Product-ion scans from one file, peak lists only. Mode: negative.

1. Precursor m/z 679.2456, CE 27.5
Mass:
679.2458; 499.1822; 455.1921; 267.0724; 249.0617; 113.0234; 85.0283; 75.0075; 71.0126; 59.0126
Intensity:
999; 464; 165; 459; 149; 321; 236; 132; 287; 319

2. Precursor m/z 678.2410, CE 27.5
Mass:
678.2396; 204.0299; 161.0431; 160.0396; 116.0495
Intensity:
124; 26; 44; 999; 42

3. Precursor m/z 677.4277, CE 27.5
Mass:
293.1760; 236.1051; 221.1544; 220.1468; 211.1340; 78.9577; 75.0076; 71.0126; 61.9870; 59.0126
Intensity:
738; 953; 999; 464; 344; 243; 162; 194; 219; 317

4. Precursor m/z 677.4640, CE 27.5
Mass:
307.1910; 278.2209; 277.2175; 209.1183; 101.0234; 89.0232; 78.9578; 71.0127; 61.9870; 59.0126
Intensity:
507; 361; 409; 999; 275; 294; 354; 340; 435; 865

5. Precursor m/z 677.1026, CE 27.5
Mass:
579.1393; 300.0281; 96.9589; 79.9562
Intensity:
14; 18; 999; 26

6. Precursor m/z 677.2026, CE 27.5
Mass:
677.2025; 642.2324; 641.2254; 572.1545; 556.1892; 555.1883; 481.1517; 293.2120; 96.9589; 59.0125
Intensity:
999; 77; 357; 86; 81; 305; 173; 115; 53; 62

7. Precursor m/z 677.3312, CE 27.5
Mass:
677.3381; 623.3439; 236.1055; 221.1547; 211.1335; 78.9579; 75.0074; 69.9464; 61.9870; 59.0125
Intensity:
187; 190; 195; 312; 999; 186; 232; 224; 227; 296

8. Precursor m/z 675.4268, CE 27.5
Mass:
309.2074; 291.1964; 211.1341; 197.1186; 78.9579; 59.0126
Intensity:
61; 29; 13; 10; 14; 999

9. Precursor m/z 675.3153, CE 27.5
Mass:
657.3472; 631.3346; 621.3296; 229.1439; 211.1331; 209.1174; 185.1178; 183.1384; 165.1276; 59.0125
Intensity:
487; 240; 188; 539; 480; 197; 346; 999; 177; 217

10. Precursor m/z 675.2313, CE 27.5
Mass:
632.2438; 631.2406; 613.2299; 569.2383; 253.1345; 238.1109; 150.0553; 125.0234; 122.0602; 96.9589
Intensity:
160; 999; 349; 185; 623; 368; 218; 202; 166; 277

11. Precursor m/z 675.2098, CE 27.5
Mass:
523.1611; 505.1507; 385.1294; 289.0718; 223.0970; 179.0704; 161.0235; 125.0234; 109.0284; 96.9589
Intensity:
210; 189; 186; 618; 325; 204; 202; 999; 195; 251

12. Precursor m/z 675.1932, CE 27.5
Mass:
675.1932; 192.0589; 191.0554; 173.0445; 127.0390; 119.0493; 96.9589; 93.0334; 87.0076; 85.0282
Intensity:
367; 33; 999; 41; 33; 29; 62; 135; 39; 119

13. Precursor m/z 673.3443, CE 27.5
Mass:
673.3440; 375.2753; 227.1286; 209.1178; 181.0864; 152.0107; 109.0284; 108.0206; 71.0126; 59.0126
Intensity:
640; 170; 166; 999; 157; 396; 280; 374; 168; 169

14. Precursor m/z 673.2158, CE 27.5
Mass:
673.2150; 641.1884; 569.1689; 526.1500; 510.1547; 227.1279; 211.1336; 209.1180; 78.9577; 61.9871
Intensity:
999; 99; 97; 167; 109; 84; 130; 186; 101; 163

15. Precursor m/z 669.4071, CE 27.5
Mass:
669.4068; 301.0353; 243.0660; 178.9978; 151.0028; 121.0285; 101.0232; 85.0282; 71.0126; 59.0125
Intensity:
675; 999; 139; 188; 423; 190; 144; 150; 242; 213

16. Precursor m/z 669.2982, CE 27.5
Mass:
415.1457; 397.1353; 211.1333; 183.1382; 135.0440; 113.0229; 101.0233; 89.0232; 71.0126; 59.0126
Intensity:
255; 645; 999; 91; 168; 103; 169; 192; 254; 294

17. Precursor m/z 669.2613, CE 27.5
Mass:
345.1556; 341.1088; 179.0555; 119.0339; 113.0233; 101.0232; 89.0232; 85.0282; 71.0126; 59.0126
Intensity:
666; 999; 216; 179; 218; 277; 496; 163; 497; 559

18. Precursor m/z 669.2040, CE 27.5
Mass:
669.2029; 249.0612; 195.0657; 193.0499; 180.0423; 165.0187; 134.0364; 113.0233; 85.0282; 71.0125
Intensity:
999; 503; 319; 427; 343; 606; 579; 321; 314; 315

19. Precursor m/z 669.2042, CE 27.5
Mass:
669.2005; 249.0612; 195.0656; 193.0499; 180.0422; 165.0186; 134.0364; 85.0283; 71.0126; 59.0125
Intensity:
999; 465; 322; 410; 336; 661; 578; 362; 373; 323

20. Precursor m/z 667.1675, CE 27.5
Mass:
327.2187; 277.2173; 223.1333; 211.1329; 209.1173; 171.1012; 152.9945; 78.9577; 59.0126
Intensity:
10; 14; 22; 13; 10; 11; 10; 19; 999

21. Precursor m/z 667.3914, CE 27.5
Mass:
667.3915; 505.3388; 119.0339; 113.0234; 101.0233; 89.0232; 85.0282; 73.0282; 71.0126; 59.0125
Intensity:
999; 226; 91; 141; 308; 197; 182; 87; 431; 460

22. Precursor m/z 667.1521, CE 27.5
Mass:
623.1611; 243.0662; 193.0500; 178.0264; 152.0107; 145.0286; 134.0364; 108.0206; 75.0075; 71.0126
Intensity:
467; 174; 999; 342; 583; 292; 580; 345; 188; 178

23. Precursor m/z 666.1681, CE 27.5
Mass:
666.1653; 648.1575; 556.1318; 530.1514; 340.0459; 322.0358; 299.0193; 271.0247; 204.0296; 177.0187
Intensity:
916; 993; 608; 793; 999; 652; 612; 533; 806; 790

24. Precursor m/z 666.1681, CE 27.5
Mass:
666.1653; 648.1575; 556.1318; 530.1514; 340.0459; 322.0358; 299.0193; 271.0247; 204.0296; 177.0187
Intensity:
916; 993; 608; 793; 999; 652; 612; 533; 806; 790

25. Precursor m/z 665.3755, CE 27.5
Mass:
665.3757; 113.0233; 101.0232; 99.0076; 87.0075; 85.0283; 75.0075; 72.9918; 71.0126; 59.0125
Intensity:
999; 184; 53; 80; 64; 240; 209; 46; 219; 106

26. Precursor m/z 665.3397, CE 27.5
Mass:
633.3131; 533.2955; 209.1178; 187.0971; 125.0962; 101.0233; 97.0647; 96.9589; 71.0126; 59.0126
Intensity:
989; 161; 534; 639; 999; 187; 166; 233; 261; 320

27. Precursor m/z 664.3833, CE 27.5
Mass:
591.3494; 590.3468; 366.2733; 365.2696; 347.2599; 279.1970; 242.0793; 199.1335; 78.9578; 59.0125
Intensity:
73; 517; 103; 999; 43; 49; 43; 196; 105; 168

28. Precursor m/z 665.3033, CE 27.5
Mass:
665.3099; 579.3019; 561.2915; 161.0236; 113.0233; 101.0233; 89.0232; 85.0283; 71.0126; 59.0125
Intensity:
158; 709; 999; 460; 387; 327; 265; 311; 620; 824

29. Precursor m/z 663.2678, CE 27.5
Mass:
335.1252; 317.1143; 273.1248; 229.0978; 179.0344; 163.0605; 150.0553; 135.0443; 122.0602; 59.0125
Intensity:
999; 245; 256; 220; 187; 135; 155; 175; 142; 151

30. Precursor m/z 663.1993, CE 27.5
Mass:
321.0827; 303.0723; 217.0349; 175.0240; 103.0389; 97.0283; 87.0076; 85.0283; 73.0282; 71.0126
Intensity:
234; 429; 192; 862; 113; 190; 999; 293; 119; 117

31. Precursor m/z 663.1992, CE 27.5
Mass:
321.0824; 303.0725; 217.0350; 175.0242; 157.0135; 115.0025; 97.0284; 87.0076; 85.0283; 73.0282
Intensity:
153; 240; 174; 583; 104; 116; 177; 999; 225; 131

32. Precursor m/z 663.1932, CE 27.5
Mass:
631.2406; 587.2512; 319.1294; 187.0969; 145.0861; 135.0441; 127.0755; 99.0804; 71.0126; 59.0125
Intensity:
122; 89; 166; 383; 999; 74; 110; 106; 96; 489

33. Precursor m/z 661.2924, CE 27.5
Mass:
661.2895; 629.2623; 617.2815; 597.2350; 553.2452; 538.2188; 307.1086; 285.1243; 122.0601; 59.0126
Intensity:
333; 999; 766; 467; 571; 342; 445; 541; 373; 333

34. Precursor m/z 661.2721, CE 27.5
Mass:
617.2818; 445.0780; 300.0272; 299.0197; 271.0251; 113.0234; 85.0283; 75.0075; 71.0126; 59.0126
Intensity:
999; 424; 193; 536; 182; 349; 373; 368; 300; 470

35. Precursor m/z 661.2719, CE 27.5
Mass:
618.2856; 617.2819; 315.1443; 113.0234; 99.0075; 87.0075; 85.0283; 75.0075; 71.0125; 59.0126
Intensity:
149; 999; 79; 304; 89; 66; 288; 249; 277; 387

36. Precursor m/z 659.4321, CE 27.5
Mass:
279.2328; 152.9953; 78.9578; 59.0125
Intensity:
23; 24; 74; 999

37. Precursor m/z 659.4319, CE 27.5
Mass:
379.1199; 279.2330; 225.1136; 207.1034; 201.1501; 171.1025; 152.9948; 96.9688; 78.9578; 59.0125
Intensity:
10; 59; 21; 14; 27; 14; 57; 21; 255; 999

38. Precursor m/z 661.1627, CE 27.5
Mass:
345.0835; 327.1732; 315.0726; 153.0184; 152.0107; 139.0392; 109.0285; 108.0208; 97.0284; 71.0489
Intensity:
487; 70; 488; 73; 291; 999; 109; 364; 147; 131

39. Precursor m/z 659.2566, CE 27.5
Mass:
477.1613; 199.0971; 183.0656; 181.0864; 169.0864; 168.0422; 153.0185; 125.0963; 69.0333; 57.0333
Intensity:
296; 999; 180; 978; 210; 231; 137; 246; 393; 123

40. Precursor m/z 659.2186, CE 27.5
Mass:
659.2190; 497.1681; 169.0134; 168.0056; 151.0031; 149.9950; 137.0233; 125.0234; 124.0156; 123.0076
Intensity:
999; 112; 108; 807; 75; 392; 55; 719; 260; 116

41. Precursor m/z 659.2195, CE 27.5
Mass:
659.2188; 481.1711; 169.0132; 168.0055; 149.9949; 125.0234; 124.0155; 123.0078; 97.0283; 69.0333
Intensity:
999; 129; 89; 679; 346; 669; 253; 97; 46; 45

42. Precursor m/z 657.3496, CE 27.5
Mass:
657.3403; 639.3014; 421.2597; 329.1603; 211.1336; 209.1178; 171.1018; 119.0854; 71.0126; 59.0126
Intensity:
999; 452; 212; 160; 512; 513; 202; 185; 315; 458

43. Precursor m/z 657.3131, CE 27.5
Mass:
657.3130; 639.3026; 329.1605; 163.0754; 119.0856; 89.0232; 85.0282; 73.0282; 71.0126; 59.0125
Intensity:
999; 559; 104; 86; 233; 90; 123; 109; 242; 424

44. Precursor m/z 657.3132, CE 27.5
Mass:
657.3131; 639.3025; 329.1593; 119.0856; 101.0233; 89.0231; 85.0283; 73.0283; 71.0126; 59.0126
Intensity:
999; 558; 115; 389; 106; 143; 318; 174; 376; 826

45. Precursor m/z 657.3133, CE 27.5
Mass:
657.3123; 639.3018; 211.1334; 209.1179; 119.0854; 89.0232; 85.0283; 78.9577; 71.0126; 59.0125
Intensity:
999; 316; 128; 138; 211; 130; 226; 130; 393; 565

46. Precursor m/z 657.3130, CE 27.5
Mass:
657.3128; 639.3023; 329.1608; 211.1334; 209.1180; 119.0856; 85.0282; 73.0281; 71.0126; 59.0126
Intensity:
999; 749; 239; 181; 184; 295; 204; 157; 360; 707

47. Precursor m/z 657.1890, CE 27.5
Mass:
316.0756; 315.0724; 163.0394; 153.0186; 152.0107; 151.0394; 109.0286; 108.0206; 85.0282; 71.0126
Intensity:
68; 999; 15; 190; 474; 15; 193; 573; 13; 21

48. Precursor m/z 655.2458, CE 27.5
Mass:
341.1087; 313.1293; 301.1297; 163.0757; 119.0856; 113.0234; 101.0231; 89.0232; 71.0125; 59.0125
Intensity:
999; 374; 223; 417; 359; 186; 160; 632; 533; 542

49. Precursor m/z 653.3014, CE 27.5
Mass:
653.3010; 447.1349; 385.1816; 355.1684; 285.1264; 255.2326; 205.1594; 152.9945; 149.0002; 78.9578
Intensity:
466; 50; 13; 25; 33; 35; 24; 22; 42; 999

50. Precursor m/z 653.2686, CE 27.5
Mass:
359.1498; 341.1075; 329.1658; 329.1397; 175.0757; 160.0522; 101.0233; 89.0232; 71.0126; 59.0125
Intensity:
238; 861; 331; 999; 321; 376; 288; 339; 580; 686

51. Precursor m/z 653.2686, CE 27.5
Mass:
359.1498; 341.1075; 329.1658; 329.1397; 175.0757; 160.0522; 101.0233; 89.0232; 71.0126; 59.0125
Intensity:
238; 861; 331; 999; 321; 376; 288; 339; 580; 686

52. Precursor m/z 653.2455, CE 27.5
Mass:
653.2469; 359.1502; 341.1066; 329.1370; 175.0757; 160.0498; 101.0215; 99.0059; 71.0112; 59.0113
Intensity:
436; 137; 201; 999; 260; 280; 123; 141; 195; 155

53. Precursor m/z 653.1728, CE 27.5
Mass:
609.2756; 405.1188; 244.0693; 243.0660; 152.0106; 135.0079; 108.0205; 91.0176; 71.0125; 59.0125
Intensity:
126; 331; 83; 999; 149; 122; 141; 117; 94; 122

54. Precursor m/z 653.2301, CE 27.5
Mass:
653.2303; 473.1663; 429.1768; 249.0614; 179.1070; 113.0234; 85.0283; 75.0075; 71.0126; 59.0126
Intensity:
999; 449; 134; 188; 182; 206; 168; 136; 283; 300

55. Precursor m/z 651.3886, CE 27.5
Mass:
651.3885; 619.3622; 409.2359; 395.1465; 391.2250; 255.2328; 209.1179; 152.9950; 96.9683; 78.9578
Intensity:
117; 449; 109; 96; 190; 999; 354; 637; 105; 994

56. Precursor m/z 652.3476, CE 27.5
Mass:
652.3475; 268.0960; 229.1444; 211.1340; 171.0057; 152.9951; 96.9685; 78.9578; 71.0125; 59.0126
Intensity:
522; 33; 27; 26; 188; 170; 100; 999; 19; 19

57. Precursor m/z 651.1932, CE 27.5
Mass:
411.2070; 350.8467; 325.0916; 164.0419; 163.0392; 120.0527; 119.0492
Intensity:
15; 14; 15; 35; 917; 50; 999

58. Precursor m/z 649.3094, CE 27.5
Mass:
649.3039; 473.2759; 447.0940; 300.0286; 201.1131; 113.0235; 85.0282; 75.0076; 71.0126; 59.0125
Intensity:
999; 301; 314; 198; 160; 284; 298; 196; 365; 528

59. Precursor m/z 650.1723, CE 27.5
Mass:
650.1689; 632.1614; 341.0541; 324.0508; 323.0434; 306.0410; 301.0356; 255.0294; 177.0183; 162.0189
Intensity:
537; 476; 618; 999; 493; 400; 546; 342; 437; 465

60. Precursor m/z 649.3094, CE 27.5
Mass:
649.3039; 473.2759; 447.0940; 300.0286; 201.1131; 113.0235; 85.0282; 75.0076; 71.0126; 59.0125
Intensity:
999; 301; 314; 198; 160; 284; 298; 196; 365; 528

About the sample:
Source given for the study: Albizia julibrissin
Mass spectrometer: Q Exactive
Title: Reference metabolome of Albizia julibrissin, several tissues, redundant spectra removed
